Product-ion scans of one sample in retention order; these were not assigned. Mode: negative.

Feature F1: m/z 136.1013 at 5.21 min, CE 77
Mz 45.751 Int 1
Mz 48.466 Int 1
Mz 78.883 Int 1
Mz 89.821 Int 1
Mz 136.101 Int 100

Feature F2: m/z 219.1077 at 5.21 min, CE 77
Mz 137.105 Int 100

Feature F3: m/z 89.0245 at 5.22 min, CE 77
Mz 43.019 Int 41
Mz 89.025 Int 100

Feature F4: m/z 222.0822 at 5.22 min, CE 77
Mz 61.988 Int 28
Mz 123.902 Int 100

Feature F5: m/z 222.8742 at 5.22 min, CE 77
Mz 56.923 Int 7
Mz 61.989 Int 100
Mz 123.903 Int 17
Mz 125.900 Int 19

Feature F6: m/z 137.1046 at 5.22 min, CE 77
Mz 46.002 Int 1
Mz 90.096 Int 1
Mz 137.105 Int 100

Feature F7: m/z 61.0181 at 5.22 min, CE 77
Mz 61.018 Int 100

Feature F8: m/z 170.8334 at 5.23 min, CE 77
Mz 41.913 Int 7
Mz 107.874 Int 6
Mz 144.879 Int 7
Mz 148.163 Int 7
Mz 154.069 Int 12
Mz 170.833 Int 100

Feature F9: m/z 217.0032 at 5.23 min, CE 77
Mz 59.014 Int 100
Mz 116.935 Int 10
Mz 174.993 Int 36
Mz 217.004 Int 14

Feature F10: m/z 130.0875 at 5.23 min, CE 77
Mz 84.082 Int 1
Mz 130.088 Int 100

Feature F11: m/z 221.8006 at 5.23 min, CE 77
Mz 61.988 Int 18
Mz 123.902 Int 100
Mz 221.801 Int 12

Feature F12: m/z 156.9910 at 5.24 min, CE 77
Mz 59.014 Int 100
Mz 112.923 Int 24

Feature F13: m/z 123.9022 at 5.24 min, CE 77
Mz 45.810 Int 4
Mz 57.353 Int 4
Mz 94.899 Int 6
Mz 97.218 Int 4
Mz 99.469 Int 5
Mz 123.902 Int 100

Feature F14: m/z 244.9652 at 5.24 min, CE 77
Mz 59.014 Int 100
Mz 130.128 Int 9
Mz 146.909 Int 9
Mz 152.999 Int 8

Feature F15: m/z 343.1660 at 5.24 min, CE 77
Mz 91.110 Int 38
Mz 96.906 Int 37
Mz 137.105 Int 100
Mz 166.844 Int 32

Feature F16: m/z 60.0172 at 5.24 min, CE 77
Mz 60.017 Int 100

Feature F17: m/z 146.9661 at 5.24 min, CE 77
Mz 45.994 Int 5
Mz 61.988 Int 100

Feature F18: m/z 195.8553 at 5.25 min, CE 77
Mz 61.988 Int 100

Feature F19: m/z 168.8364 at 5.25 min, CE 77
Mz 70.964 Int 14
Mz 149.902 Int 14
Mz 152.062 Int 23
Mz 168.837 Int 100

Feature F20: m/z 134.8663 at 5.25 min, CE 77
Mz 134.866 Int 100
Mz 134.894 Int 1
Mz 135.099 Int 1

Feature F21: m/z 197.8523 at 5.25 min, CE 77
Mz 61.988 Int 100

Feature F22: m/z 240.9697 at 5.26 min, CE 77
Mz 59.014 Int 100

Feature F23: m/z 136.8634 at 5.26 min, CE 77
Mz 90.096 Int 21
Mz 136.863 Int 100

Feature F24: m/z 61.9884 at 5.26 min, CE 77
Mz 45.994 Int 6
Mz 61.988 Int 100

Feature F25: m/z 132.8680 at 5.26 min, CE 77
Mz 132.868 Int 100

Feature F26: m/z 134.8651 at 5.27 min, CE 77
Mz 43.921 Int 1
Mz 134.866 Int 100

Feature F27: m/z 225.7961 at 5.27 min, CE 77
Mz 123.902 Int 24
Mz 125.900 Int 100
Mz 127.898 Int 21
Mz 225.797 Int 14

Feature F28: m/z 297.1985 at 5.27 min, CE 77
Mz 82.099 Int 5
Mz 92.938 Int 5
Mz 94.905 Int 5
Mz 137.105 Int 100
Mz 171.857 Int 5
Mz 236.990 Int 5

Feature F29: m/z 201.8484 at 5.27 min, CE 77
Mz 59.014 Int 32
Mz 61.988 Int 100
Mz 71.876 Int 5
Mz 110.954 Int 5
Mz 150.810 Int 5

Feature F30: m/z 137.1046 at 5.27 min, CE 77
Mz 90.096 Int 1
Mz 137.105 Int 100

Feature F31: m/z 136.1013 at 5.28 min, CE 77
Mz 42.391 Int 2
Mz 42.553 Int 2
Mz 48.460 Int 2
Mz 65.006 Int 2
Mz 84.009 Int 3
Mz 100.278 Int 2
Mz 109.225 Int 2
Mz 118.223 Int 2
Mz 130.318 Int 2
Mz 136.101 Int 100

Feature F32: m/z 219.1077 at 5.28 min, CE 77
Mz 59.014 Int 5
Mz 137.105 Int 100

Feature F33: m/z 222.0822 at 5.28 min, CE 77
Mz 61.988 Int 28
Mz 123.902 Int 100

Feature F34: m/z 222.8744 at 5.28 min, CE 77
Mz 57.993 Int 7
Mz 61.988 Int 100
Mz 123.902 Int 14
Mz 125.901 Int 8

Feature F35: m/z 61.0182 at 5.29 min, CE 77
Mz 61.018 Int 100

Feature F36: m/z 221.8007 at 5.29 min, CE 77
Mz 61.988 Int 20
Mz 123.902 Int 100
Mz 221.801 Int 11

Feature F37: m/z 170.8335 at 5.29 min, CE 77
Mz 51.934 Int 8
Mz 57.004 Int 8
Mz 64.926 Int 7
Mz 101.125 Int 7
Mz 117.086 Int 7
Mz 170.834 Int 100

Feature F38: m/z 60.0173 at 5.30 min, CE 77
Mz 59.014 Int 1
Mz 60.017 Int 100

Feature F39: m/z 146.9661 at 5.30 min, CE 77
Mz 61.988 Int 100

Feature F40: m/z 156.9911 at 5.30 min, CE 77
Mz 59.014 Int 100
Mz 112.923 Int 25
Mz 115.926 Int 7

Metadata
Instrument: Thermo Orbitrap Exploris 240
Run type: pooled QC
Sample: material: Bacterial cells
Data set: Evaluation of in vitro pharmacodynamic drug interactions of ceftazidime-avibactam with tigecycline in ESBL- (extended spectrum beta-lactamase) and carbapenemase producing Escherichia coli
